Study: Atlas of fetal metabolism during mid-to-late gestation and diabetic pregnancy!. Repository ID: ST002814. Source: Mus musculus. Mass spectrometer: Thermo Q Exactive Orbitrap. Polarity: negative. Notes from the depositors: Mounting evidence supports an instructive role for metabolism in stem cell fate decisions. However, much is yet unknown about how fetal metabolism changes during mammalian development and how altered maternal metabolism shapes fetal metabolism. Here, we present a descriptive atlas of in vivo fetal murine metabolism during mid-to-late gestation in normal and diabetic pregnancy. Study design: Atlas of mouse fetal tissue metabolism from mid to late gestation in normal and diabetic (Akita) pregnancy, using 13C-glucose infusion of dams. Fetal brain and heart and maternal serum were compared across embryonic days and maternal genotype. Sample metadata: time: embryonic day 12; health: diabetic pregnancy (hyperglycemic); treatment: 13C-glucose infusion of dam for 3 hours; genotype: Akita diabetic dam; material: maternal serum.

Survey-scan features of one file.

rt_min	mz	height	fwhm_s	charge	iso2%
5.93	183.0589	3.0e4	22	-	-
5.93	172.0451	2.6e4	22	-	-
5.93	114.0864	2.0e4	22	-	-
5.93	166.0773	1.9e4	32	-	-
5.93	227.0912	1.6e4	51	-	-
5.93	401.1658	1.5e4	12	-	-
5.98	177.0389	2.1e5	29	1	17
5.98	187.1072	1.9e5	22	1	-
5.98	184.0598	6.9e4	61	-	-
5.98	402.0916	5.8e4	16	-	-
5.98	199.0072	4.3e4	16	-	-
5.98	331.0896	3.7e4	19	-	-
5.98	353.0716	2.3e4	12	-	-
5.98	226.1071	2.1e4	60	-	-
5.98	139.0054	2.1e4	51	-	-
5.98	310.1283	2.1e4	48	-	-
5.98	155.0003	2.0e4	19	-	-
5.98	285.0806	2.0e4	16	-	-
5.98	180.0492	1.8e4	16	-	-
5.98	229.0704	1.7e4	58	-	-
5.98	406.9005	1.6e4	45	-	-
5.98	185.0438	1.5e4	22	-	-
5.98	138.9859	1.3e4	48	-	-
6.03	128.0085	9.5e4	29	-	-
6.03	153.0264	7.0e4	29	-	-
6.03	242.0397	6.6e4	29	-	-
6.03	342.1324	5.3e4	29	-	-
6.03	336.8969	4.1e4	61	-	-
6.03	212.0218	4.1e4	26	-	-
6.03	966.2317	3.9e4	39	3	-
6.03	869.9087	3.7e4	16	-	-
6.03	281.0129	3.1e4	19	-	-
6.03	356.0822	2.3e4	16	-	-
6.03	145.0602	2.0e4	26	-	-
6.03	243.0859	2.0e4	42	-	-
6.03	333.0106	1.7e4	13	-	-
6.03	320.0882	1.6e4	16	-	-
6.03	154.0693	1.5e4	13	-	-
6.03	258.0137	1.3e4	19	-	-
6.08	202.0470	3.1e5	26	1	-
6.08	391.1527	2.4e5	22	1	-
6.08	383.1207	1.9e5	19	1	-
6.08	151.0595	1.9e5	26	1	12
6.08	966.4545	9.0e4	29	-	-
6.08	182.9558	9.0e4	55	-	-
6.08	182.9545	8.9e4	95	-	-
6.08	312.1188	7.9e4	19	-	-
6.08	966.7883	6.5e4	29	-	-
6.08	334.1005	6.3e4	19	-	-
6.08	324.0710	6.2e4	26	1	-
6.08	264.1078	5.1e4	22	-	-
6.08	869.7084	4.3e4	19	-	-
6.08	413.1343	4.2e4	26	-	-
6.08	114.0180	4.1e4	32	-	-
6.08	263.0986	3.8e4	19	-	-
6.08	218.0209	3.5e4	22	-	-
6.08	405.1024	3.2e4	19	-	-
6.08	870.1092	3.0e4	32	-	-
6.08	399.0946	2.9e4	16	-	-
6.08	247.0812	2.4e4	29	-	-
6.08	156.0764	2.3e4	26	-	-
6.08	270.1278	2.3e4	16	-	-
6.08	594.2080	2.2e4	13	-	-
6.08	369.1762	1.7e4	19	-	-
6.08	94.9758	1.6e4	45	-	-
6.08	204.0285	1.5e4	26	-	-
6.14	354.0302	1.2e5	26	1	-
6.14	252.1077	1.1e5	22	-	-
6.14	215.0910	9.2e4	32	-	-
6.14	305.0099	8.3e4	26	-	-
6.14	966.3440	5.9e4	26	3	-
6.14	362.0760	5.4e4	19	-	-
6.14	180.5336	3.1e4	13	-	-
6.14	967.1234	2.7e4	19	-	-
6.14	251.0661	2.5e4	16	-	-
6.14	244.1177	2.1e4	45	-	-
6.14	163.0384	2.0e4	19	-	-
6.14	401.1544	1.5e4	13	-	-
6.14	308.0118	1.5e4	22	-	-
6.14	178.0531	1.5e4	13	-	-
6.20	229.0468	2.0e5	23	-	-
6.20	341.1702	1.0e5	16	-	-
6.20	277.0851	9.8e4	19	1	-
6.20	159.0758	7.1e4	23	-	-
6.20	289.0611	6.6e4	64	-	-
6.20	230.1020	5.9e4	20	-	-
6.20	220.0812	4.1e4	29	-	-
6.20	870.0098	3.7e4	39	-	-
6.20	869.8087	3.5e4	39	-	-
6.20	169.0489	3.4e4	29	-	-
6.20	361.1728	2.9e4	13	-	-
6.20	363.1522	2.5e4	13	-	-
6.20	94.9682	2.5e4	32	-	-
6.20	246.0971	2.5e4	16	-	-
6.20	184.9847	2.4e4	20	-	-
6.20	309.0190	2.1e4	29	-	-
6.20	233.0654	1.9e4	29	-	-
6.20	174.0758	1.8e4	42	-	-
6.20	141.0652	1.7e4	16	-	-
6.20	209.0654	1.7e4	16	-	-
6.20	346.1599	1.6e4	16	-	-
6.20	166.1094	1.6e4	16	-	-
6.20	869.5077	1.3e4	23	-	-
6.20	220.0451	1.3e4	16	-	-
6.25	205.0702	1.1e5	23	-	-
6.25	339.1907	7.4e4	16	-	-
6.25	132.0284	6.1e4	57	-	-
6.25	283.0672	4.5e4	26	-	-
6.25	120.0649	4.5e4	23	-	-
6.25	217.0815	3.9e4	23	-	-
6.25	94.9912	2.9e4	20	-	-
6.25	349.0805	2.7e4	13	-	-
6.25	327.1581	2.6e4	20	-	-
6.25	330.1288	2.3e4	13	-	-
6.25	360.1287	1.7e4	19	-	-
6.25	83.0122	1.4e4	16	-	-
6.25	183.1010	1.3e4	35	-	-
6.30	222.0969	4.6e5	23	1	-
6.30	136.0316	3.8e5	45	-	-
6.30	101.0228	3.8e5	26	-	-
6.30	220.1176	2.3e5	23	1	-
6.30	139.0416	1.8e5	29	-	-
6.30	158.1169	1.4e5	23	1	-
6.30	164.0371	1.4e5	20	-	-
6.30	138.0383	1.3e5	26	-	-
6.30	99.0435	1.1e5	23	-	-
6.30	193.0702	9.4e4	23	-	-
6.30	201.1230	4.3e4	16	-	-
6.30	141.0152	4.1e4	20	-	-
6.30	411.0934	3.8e4	20	-	-
6.30	173.9561	3.4e4	45	-	-
6.30	182.9735	3.2e4	29	-	-
6.30	135.0106	3.1e4	23	-	-
6.30	290.0869	3.0e4	20	-	-
6.30	304.1001	2.7e4	23	-	-
6.30	160.0962	1.8e4	13	-	-
6.30	260.1128	1.8e4	20	-	-
6.30	417.1131	1.7e4	16	-	-
6.30	306.9938	1.4e4	16	-	-
6.30	162.0391	1.4e4	29	-	-
6.36	300.0381	9.0e4	51	-	-
6.36	245.1130	8.6e4	19	-	-
6.36	137.0349	8.0e4	36	-	-
6.36	347.0569	7.6e4	16	-	-
6.36	342.1177	6.2e4	23	-	-
6.36	175.0596	5.3e4	26	-	-
6.36	348.1378	2.8e4	20	-	-
6.36	185.0052	2.7e4	20	-	-
6.36	384.1791	2.2e4	13	-	-
6.36	137.9850	2.1e4	42	-	-
6.36	224.0550	2.0e4	13	-	-
6.36	276.0537	2.0e4	20	-	-
6.36	231.0860	1.4e4	29	-	-
6.36	144.0285	1.2e4	16	-	-
6.36	263.0759	1.2e4	26	-	-
6.41	172.9563	3.6e5	51	-	-
6.41	287.0509	2.9e5	20	1	-
6.41	100.9840	2.6e5	290	-	-
6.41	146.0442	2.3e5	23	-	-
6.41	304.0095	1.5e5	80	-	-
6.41	76.9684	1.3e5	410	-	-
6.41	95.9785	1.2e5	325	-	-
6.41	116.0336	1.2e5	23	-	-
6.41	246.0044	1.1e5	23	-	-
6.41	195.0735	7.8e4	16	-	-
6.41	228.0863	5.0e4	33	-	-
6.41	154.9456	5.0e4	48	-	-
6.41	234.0044	3.7e4	20	-	-
6.41	90.9697	3.5e4	113	-	-
6.41	273.0154	3.4e4	20	-	-
6.41	188.9378	2.8e4	16	-	-
6.41	140.9639	2.7e4	48	-	-
6.41	174.9532	2.5e4	48	-	-
6.41	184.9528	2.4e4	20	-	-
6.41	372.1128	1.9e4	13	-	-
6.41	194.9386	1.9e4	45	-	-
6.41	227.1022	1.8e4	26	-	-
6.41	160.0233	1.6e4	19	-	-
6.41	134.9593	1.5e4	36	-	-
6.41	156.9417	1.5e4	13	-	-
6.41	296.2581	1.1e4	26	-	-
6.47	163.0232	2.3e5	39	-	-
6.47	334.9901	6.8e4	29	-	-
6.47	308.9939	5.9e4	20	-	-
6.47	173.0806	5.9e4	20	-	-
6.47	103.0020	5.4e4	48	-	-
6.47	122.9659	5.2e4	55	-	-
6.47	340.9846	4.0e4	16	-	-
6.47	316.9793	4.0e4	33	-	-
6.47	262.1220	3.7e4	16	-	-
6.47	74.9922	3.4e4	73	-	-
6.47	248.0585	2.5e4	20	-	-
6.47	315.0917	2.3e4	13	-	-
6.47	123.9004	2.3e4	48	-	-
6.47	166.9558	2.1e4	48	-	-
6.47	333.9935	2.0e4	20	-	-
6.47	192.0864	1.7e4	13	-	-
6.47	238.0061	1.5e4	16	-	-
6.47	328.9235	1.4e4	19	-	-
6.47	122.0312	1.4e4	36	-	-
6.52	197.0205	3.8e5	23	1	-
6.52	303.0569	3.8e5	16	1	-
6.52	309.0057	2.4e5	67	1	53
6.52	189.0014	1.5e5	16	-	-
6.52	272.0532	1.1e5	23	-	-
6.52	359.0465	9.2e4	16	-	-
6.52	313.0012	8.3e4	70	-	-
6.52	191.0547	7.4e4	26	-	-
6.52	378.1072	5.9e4	16	-	-
6.52	331.0517	4.7e4	13	-	-
6.52	228.9933	4.2e4	26	-	-
6.52	274.0503	3.9e4	13	-	-
6.52	251.0020	3.9e4	13	-	-
6.52	184.9340	3.1e4	26	-	-
6.52	361.0622	3.1e4	13	-	-
6.52	94.9911	2.7e4	13	-	-
6.52	207.0496	1.7e4	20	-	-
6.57	182.9365	1.2e5	36	-	-
6.57	316.0022	7.7e4	16	-	-
6.57	166.9617	7.1e4	20	-	-
6.57	333.0672	6.7e4	13	-	-
6.57	210.9999	6.6e4	20	-	-
6.57	94.9692	3.1e4	123	-	-
6.57	246.9597	3.0e4	16	-	-
6.57	184.9520	2.7e4	61	-	-
6.57	377.0568	1.9e4	13	-	-
6.57	154.0162	1.9e4	13	-	-
6.63	205.0362	4.6e5	20	2	-
6.63	260.7292	4.2e5	13	-	-
6.63	258.7317	3.7e5	13	-	-
6.63	142.9155	3.6e5	19	-	-
6.63	140.9176	3.5e5	16	-	-
6.63	218.7768	3.4e5	16	-	-
6.63	262.7270	2.5e5	13	-	-
6.63	134.8929	1.9e5	34	-	-
6.63	224.9782	1.5e5	13	-	-
6.63	166.9967	1.1e5	20	-	-
6.63	404.7764	9.4e4	28	-	-
6.63	318.0001	8.2e4	16	-	-
6.63	182.9711	8.1e4	39	-	-
6.63	400.7785	8.0e4	28	-	-
6.63	401.7779	5.2e4	13	-	-
6.63	135.0116	4.9e4	20	-	-
6.68	212.7843	4.3e5	16	-	-
6.68	411.0808	3.7e5	19	1	-
6.68	149.0438	3.6e5	23	-	-
6.68	168.0168	1.5e5	26	-	-
6.68	358.8295	1.5e5	31	-	-
6.68	214.9545	1.5e5	10	-	-
6.68	402.7785	1.5e5	16	-	-
6.68	220.7745	1.1e5	13	-	-
6.68	332.8577	9.7e4	13	-	-
6.68	330.8598	9.0e4	16	-	-
6.68	226.9949	8.6e4	28	-	-
6.68	255.8803	7.8e4	16	-	-
6.68	253.8824	7.6e4	13	-	-
6.68	305.0435	6.8e4	31	-	-
6.68	360.8267	6.7e4	28	-	-
6.68	357.8286	6.2e4	28	-	-
6.68	80.9635	5.5e4	304	-	-
6.68	256.8775	4.4e4	13	-	-
6.68	279.0028	4.3e4	16	-	-
6.68	354.8294	4.2e4	19	-	-
6.68	124.0135	4.2e4	23	-	-
6.68	185.0204	4.2e4	10	-	-
6.68	166.0210	3.3e4	136	-	-
6.68	318.0943	2.9e4	13	-	-
6.74	136.8758	3.0e5	19	-	-
6.74	239.1136	3.0e5	19	-	-
6.74	138.8737	2.9e5	22	-	-
6.74	96.9780	2.2e5	22	-	-
6.74	267.0169	1.9e5	16	-	-
6.74	269.0146	1.8e5	16	-	-
6.74	182.8234	1.7e5	16	-	-
6.74	202.9962	1.6e5	16	-	-
6.74	173.0075	1.4e5	28	-	-
6.74	267.9910	1.3e5	22	-	-
6.74	130.9556	1.2e5	19	-	-
6.74	290.0055	1.1e5	22	-	-
6.74	167.0762	1.1e5	16	-	-
6.74	180.8255	9.6e4	13	-	-
6.74	356.8308	9.2e4	31	-	-
6.74	184.8214	8.9e4	13	-	-
6.74	96.9640	7.2e4	16	-	-
6.74	239.0024	6.5e4	43	-	-
6.74	290.9895	6.2e4	19	-	-
6.74	204.9935	5.7e4	13	-	-
6.74	282.1180	5.1e4	29	-	-
6.74	175.8267	4.8e4	13	-	-
6.79	181.0702	5.4e5	22	1	-
6.79	330.0178	3.2e5	19	1	84
6.79	285.0441	2.8e5	12	-	-
6.79	330.9173	2.8e5	13	-	-
6.79	368.0461	2.7e5	15	-	-
6.79	366.0482	2.5e5	15	-	-
6.79	286.9107	2.5e5	16	-	-
6.79	130.8876	2.1e5	15	-	-
6.79	209.9326	2.0e5	12	-	-
6.79	312.9069	1.9e5	13	-	-
6.79	128.8904	1.9e5	15	-	-
6.79	176.8247	1.8e5	25	-	-
6.79	650.1354	1.7e5	22	1	-
6.79	336.0379	1.4e5	15	-	-
6.79	338.0360	1.3e5	15	-	-
6.79	189.0866	1.3e5	19	-	-
6.79	332.9141	1.3e5	13	-	-
6.79	288.9077	1.2e5	13	-	-
6.79	361.0054	1.2e5	12	-	-
6.79	222.0639	1.2e5	12	-	-
6.79	292.0033	1.1e5	22	-	-
6.79	348.0855	1.1e5	22	-	-
6.79	157.0864	1.0e5	25	-	-
6.79	140.8708	1.0e5	22	-	-
6.79	187.0903	9.7e4	22	-	-
6.79	333.0277	9.7e4	12	-	-
6.79	152.8820	9.4e4	31	-	-
6.79	335.0259	9.4e4	15	-	-
6.79	110.9741	9.2e4	19	-	-
6.79	364.9518	9.0e4	15	-	-
6.79	314.9037	8.1e4	13	-	-
6.79	211.9301	8.1e4	10	-	-
6.79	306.0114	8.0e4	28	-	-
6.79	364.0323	7.9e4	12	-	-
6.79	224.0010	7.4e4	16	-	-
6.79	686.1121	7.3e4	15	-	-
6.79	329.9208	7.3e4	10	-	-
6.79	365.0357	6.9e4	12	-	-
6.79	334.0224	6.6e4	19	-	-
6.79	165.8357	6.4e4	13	-	-
6.84	245.0421	5.7e5	19	1	24
6.84	92.9264	5.5e5	31	-	-
6.84	253.1021	5.3e5	19	1	27
6.84	251.0953	5.2e5	19	-	-
6.84	174.8271	5.1e5	22	-	-
6.84	319.0047	5.0e5	15	1	38
6.84	283.0286	4.9e5	15	1	-
6.84	114.0292	4.5e5	18	-	-
6.84	160.0598	4.5e5	19	-	-
6.84	225.0641	3.7e5	15	-	-
6.84	252.0986	3.6e5	19	-	-
6.84	316.0787	3.4e5	12	1	32
6.84	292.0888	3.2e5	15	-	-
6.84	96.9573	3.1e5	18	-	-
6.84	220.0567	2.6e5	15	-	-
6.84	96.9935	2.6e5	22	-	-
6.84	285.1191	2.5e5	19	-	-
6.84	158.0321	2.3e5	15	-	-
6.84	289.0786	2.1e5	15	-	-
6.84	312.8826	2.0e5	28	-	-
6.84	162.0666	1.8e5	19	-	-
6.84	97.0026	1.6e5	21	-	-
6.84	322.0992	1.5e5	12	-	-
6.84	214.0475	1.4e5	15	-	-
6.84	259.1223	1.4e5	12	-	-
6.84	318.0082	1.2e5	15	-	-
6.84	310.8803	1.2e5	28	-	-
6.84	365.1181	1.2e5	12	-	-
6.84	98.9541	1.1e5	21	-	-
6.84	313.8787	1.1e5	25	-	-
6.84	132.0560	1.1e5	18	-	-
6.84	294.0856	1.0e5	12	-	-
6.84	282.0324	1.0e5	15	-	-
6.84	338.0607	1.0e5	19	-	-
6.84	273.1001	9.7e4	25	-	-
6.84	98.9912	9.4e4	19	-	-
6.84	96.9808	9.3e4	15	-	-
6.84	311.8815	8.6e4	28	-	-
6.84	138.0179	8.1e4	290	-	-
6.84	313.0554	8.0e4	12	-	-
6.84	198.9528	7.7e4	12	-	-
6.84	236.0763	6.9e4	12	-	-
6.84	130.0210	6.8e4	15	-	-
6.84	189.0750	5.5e4	22	-	-
6.84	216.0860	5.3e4	16	-	-
6.84	363.0387	5.1e4	15	-	-
6.84	80.9129	4.7e4	12	-	-
6.89	94.9234	4.5e5	31	-	-
6.89	314.8796	2.5e5	25	-	-
6.89	162.8374	2.2e5	34	-	-
6.89	160.8403	2.1e5	34	-	-
6.89	72.9415	1.9e5	15	-	-
6.89	351.0557	1.8e5	15	-	-
6.89	218.9394	1.7e5	25	-	-
6.89	257.0532	1.6e5	18	-	-
6.89	233.0769	1.6e5	12	-	-
6.89	325.0249	1.5e5	15	-	-
6.89	157.0558	1.4e5	18	-	-
6.89	220.9360	1.3e5	25	-	-
6.89	150.8849	1.2e5	28	-	-
6.89	344.0729	1.1e5	12	-	-
6.89	217.0812	8.7e4	31	-	-
6.89	326.0633	8.6e4	12	-	-
6.89	140.0084	7.7e4	15	-	-
6.89	438.1452	7.7e4	12	-	-
6.89	70.9445	7.6e4	12	-	-
6.89	316.8760	7.2e4	22	-	-
6.89	369.1195	6.9e4	15	-	-
6.89	263.0736	6.3e4	12	-	-
6.89	118.0348	6.2e4	21	-	-
6.89	322.0146	5.8e4	12	-	-
